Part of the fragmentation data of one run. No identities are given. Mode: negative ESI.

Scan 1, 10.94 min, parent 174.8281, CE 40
62.6780 (7), 67.2160 (7), 77.8745 (8), 78.2931 (7), 90.0188 (8), 115.4481 (7), 153.4924 (8), 174.8277 (100)

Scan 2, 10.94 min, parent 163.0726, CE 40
83.0784 (10), 86.0439 (9), 100.0555 (36), 133.8917 (9), 145.0490 (20), 163.0729 (100)

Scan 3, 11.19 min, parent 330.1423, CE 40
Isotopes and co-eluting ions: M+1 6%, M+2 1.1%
56.5688 (51), 57.9674 (50), 64.5943 (47), 84.3550 (47), 93.5514 (43), 115.4413 (42), 157.1311 (56), 220.3025 (100), 226.2757 (50)

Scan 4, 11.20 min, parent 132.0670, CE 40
50.5251 (31), 54.1053 (28), 57.5874 (22), 63.8376 (26), 78.1165 (25), 78.2956 (29), 88.3486 (27), 88.3887 (26), 96.2220 (28), 115.4476 (35), 128.0381 (27), 132.0667 (100)

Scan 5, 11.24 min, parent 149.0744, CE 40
87.0547 (73), 88.9721 (56), 90.9599 (57), 105.0643 (85), 117.8523 (52), 122.9271 (59), 131.0638 (100), 149.0751 (85)

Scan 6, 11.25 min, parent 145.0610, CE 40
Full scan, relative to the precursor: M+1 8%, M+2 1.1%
55.0154 (98), 56.5679 (100), 66.7898 (95), 74.8090 (88), 91.3919 (88), 101.8592 (79), 116.6260 (83), 145.0607 (94)

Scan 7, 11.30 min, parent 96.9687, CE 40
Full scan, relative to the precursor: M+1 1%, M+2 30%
54.2842 (48), 71.4919 (59), 78.5952 (49), 78.9579 (100), 78.9657 (67), 93.4584 (54), 93.4651 (51)

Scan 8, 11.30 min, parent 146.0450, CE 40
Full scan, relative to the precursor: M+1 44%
59.8288 (14), 69.8112 (16), 81.6218 (16), 82.1399 (16), 88.3879 (16), 93.3335 (16), 96.5206 (14), 100.5641 (17), 102.0547 (100), 108.2350 (14), 128.0340 (49), 131.1505 (16), 136.6595 (15)

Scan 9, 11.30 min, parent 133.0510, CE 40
51.0832 (28), 85.2140 (23), 86.1045 (30), 100.5608 (25), 108.6008 (27), 119.3148 (24), 123.7067 (28), 133.0512 (100)

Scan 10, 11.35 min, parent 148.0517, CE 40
55.0606 (19), 103.0587 (27), 104.0616 (100), 130.0411 (56), 148.0517 (25)

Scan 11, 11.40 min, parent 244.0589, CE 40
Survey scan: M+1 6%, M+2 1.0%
51.3088 (27), 72.0855 (27), 75.6507 (22), 114.2981 (21), 184.2437 (22), 219.5993 (100), 234.6069 (23)

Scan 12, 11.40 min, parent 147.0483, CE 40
101.8494 (13), 103.0583 (100), 129.0377 (66), 147.0486 (31)

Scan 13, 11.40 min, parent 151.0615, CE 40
106.0684 (100), 133.0511 (56), 142.9198 (2), 151.0616 (37)

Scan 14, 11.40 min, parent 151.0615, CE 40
78.9576 (3), 88.0975 (2), 96.9680 (2), 107.0654 (100), 133.8647 (2), 134.0480 (57)

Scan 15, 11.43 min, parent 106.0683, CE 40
50.6269 (29), 52.7595 (24), 54.6064 (28), 76.8580 (28), 82.7951 (27), 86.2173 (28), 89.1671 (29), 106.0681 (100)

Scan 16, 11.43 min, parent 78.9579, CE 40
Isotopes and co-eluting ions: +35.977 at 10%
76.8553 (10), 78.9580 (100)

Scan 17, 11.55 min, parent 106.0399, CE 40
57.4218 (49), 58.8102 (49), 106.0401 (100)

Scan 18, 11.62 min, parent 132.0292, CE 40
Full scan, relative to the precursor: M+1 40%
65.9286 (20), 88.0392 (100), 115.0025 (29), 132.0288 (27)

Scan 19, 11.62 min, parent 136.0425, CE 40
74.0228 (25), 90.1157 (6), 91.0493 (100), 119.0158 (17), 133.8906 (8), 136.0426 (23)

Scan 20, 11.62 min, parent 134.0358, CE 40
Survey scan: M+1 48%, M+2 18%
70.1738 (38), 89.0426 (91), 90.0459 (100), 110.3768 (34), 125.9928 (33)

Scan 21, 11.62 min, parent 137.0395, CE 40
74.0227 (16), 92.0463 (100), 96.0095 (3), 109.0910 (3), 119.0159 (20), 119.0293 (5), 137.0393 (32)

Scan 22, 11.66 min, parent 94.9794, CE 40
50.2858 (1), 51.5707 (1), 63.2186 (1), 76.9689 (100), 88.1504 (1), 88.3878 (2), 94.9795 (51)

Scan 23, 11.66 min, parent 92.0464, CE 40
69.8385 (100)

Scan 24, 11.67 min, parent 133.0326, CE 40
55.9746 (36), 58.3887 (38), 63.7277 (41), 69.8364 (52), 72.2981 (39), 89.0426 (100)

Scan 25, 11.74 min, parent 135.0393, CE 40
54.0542 (61), 90.0461 (100), 91.0495 (69), 118.0131 (77)

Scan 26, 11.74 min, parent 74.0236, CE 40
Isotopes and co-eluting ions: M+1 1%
52.0817 (78), 54.6049 (93), 59.0267 (73), 71.3350 (77), 74.0236 (100)

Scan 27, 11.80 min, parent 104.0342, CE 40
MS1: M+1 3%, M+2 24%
51.0889 (15), 72.0080 (60), 74.0235 (100), 100.5680 (15), 104.0345 (17)

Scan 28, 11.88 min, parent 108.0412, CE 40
75.0119 (47), 77.0273 (100), 90.9163 (11), 108.0411 (29)

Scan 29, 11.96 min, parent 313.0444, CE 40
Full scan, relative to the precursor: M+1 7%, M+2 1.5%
95.8888 (13), 201.7956 (11), 205.0379 (11), 217.2043 (100), 218.2642 (11), 245.0615 (11)

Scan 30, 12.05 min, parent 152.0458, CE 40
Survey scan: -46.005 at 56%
60.0436 (20), 89.0422 (27), 107.0525 (23), 134.0351 (100), 152.0463 (17)

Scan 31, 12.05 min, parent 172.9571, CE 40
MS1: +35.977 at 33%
51.4507 (5), 52.7026 (6), 56.3457 (6), 76.9689 (9), 125.1713 (6), 154.9465 (100), 172.9571 (16)

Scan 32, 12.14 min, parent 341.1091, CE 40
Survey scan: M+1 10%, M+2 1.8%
171.9713 (11), 216.7941 (100), 226.2689 (13), 339.0358 (11)

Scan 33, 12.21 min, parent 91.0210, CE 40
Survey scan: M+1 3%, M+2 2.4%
59.9662 (18), 62.0427 (11), 73.8883 (12), 74.9897 (100), 75.9610 (13), 91.0207 (14)

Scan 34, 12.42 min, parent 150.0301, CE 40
60.0434 (39), 69.8377 (37), 77.0078 (37), 104.5787 (33), 105.0365 (100), 108.8137 (30)

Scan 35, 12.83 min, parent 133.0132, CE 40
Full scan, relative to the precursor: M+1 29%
56.6175 (34), 57.8416 (30), 71.0126 (76), 97.3084 (31), 97.5290 (27), 115.0023 (100), 115.4418 (36)

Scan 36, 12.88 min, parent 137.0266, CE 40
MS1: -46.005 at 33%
74.0227 (66), 74.9986 (15), 92.0333 (7), 119.0161 (100), 137.0266 (21)

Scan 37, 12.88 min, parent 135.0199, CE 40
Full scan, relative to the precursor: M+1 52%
52.1471 (17), 55.5679 (16), 71.8076 (16), 72.0160 (29), 73.0194 (31), 94.8190 (16), 100.5677 (18), 102.2286 (19), 115.4445 (23), 117.0092 (100)

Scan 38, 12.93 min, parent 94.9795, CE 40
50.6601 (2), 58.7919 (2), 76.9689 (100), 94.9795 (49)

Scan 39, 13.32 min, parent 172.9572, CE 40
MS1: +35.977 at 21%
76.9689 (6), 78.0279 (3), 154.9465 (100), 172.9574 (17)

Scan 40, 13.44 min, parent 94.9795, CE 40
52.6744 (8), 55.8008 (9), 60.4113 (9), 67.8245 (9), 73.6380 (8), 78.9578 (100)

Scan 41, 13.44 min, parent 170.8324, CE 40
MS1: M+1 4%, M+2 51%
50.0069 (100), 54.4986 (98), 105.0389 (98), 158.8840 (100)

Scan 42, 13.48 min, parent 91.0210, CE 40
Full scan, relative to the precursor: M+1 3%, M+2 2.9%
59.9660 (12), 74.9895 (100), 75.9613 (10)

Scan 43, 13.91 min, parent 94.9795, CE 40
57.6245 (5), 67.8294 (4), 69.8436 (4), 78.9579 (100), 79.9563 (13)

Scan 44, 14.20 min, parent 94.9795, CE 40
59.9658 (2), 60.0079 (2), 76.9689 (100), 94.9795 (52)

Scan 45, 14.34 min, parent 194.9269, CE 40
57.2809 (7), 59.0607 (8), 96.9589 (100)

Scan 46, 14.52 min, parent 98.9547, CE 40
75.6954 (5), 81.9522 (11), 84.6664 (6), 96.6111 (5), 98.9550 (100)

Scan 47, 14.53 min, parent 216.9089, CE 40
51.3092 (15), 51.7015 (15), 54.2211 (13), 59.4032 (15), 62.6811 (15), 69.8398 (16), 76.6572 (14), 88.0754 (14), 96.9590 (100), 133.8946 (15)

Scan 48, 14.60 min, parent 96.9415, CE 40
72.7982 (18), 78.9579 (5), 79.9562 (100)

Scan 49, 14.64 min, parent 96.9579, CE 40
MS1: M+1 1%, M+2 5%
72.7977 (2), 78.9579 (1), 79.9562 (15), 96.9589 (100)

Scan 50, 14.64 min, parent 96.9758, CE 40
78.9577 (4), 79.9562 (100), 88.0906 (3)

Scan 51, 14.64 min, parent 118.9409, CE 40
51.3071 (14), 81.5055 (12), 95.9512 (89), 101.6083 (14), 118.9412 (100)

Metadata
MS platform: Thermo Q Exactive Orbitrap
Material: DMEM with 10% fetal bovine serum
Run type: medium control
Sample: chromatography: HILIC; SeQuant ZIC-pHILIC 5um polymer, 150x2.1mm; group: +DON
Dataset: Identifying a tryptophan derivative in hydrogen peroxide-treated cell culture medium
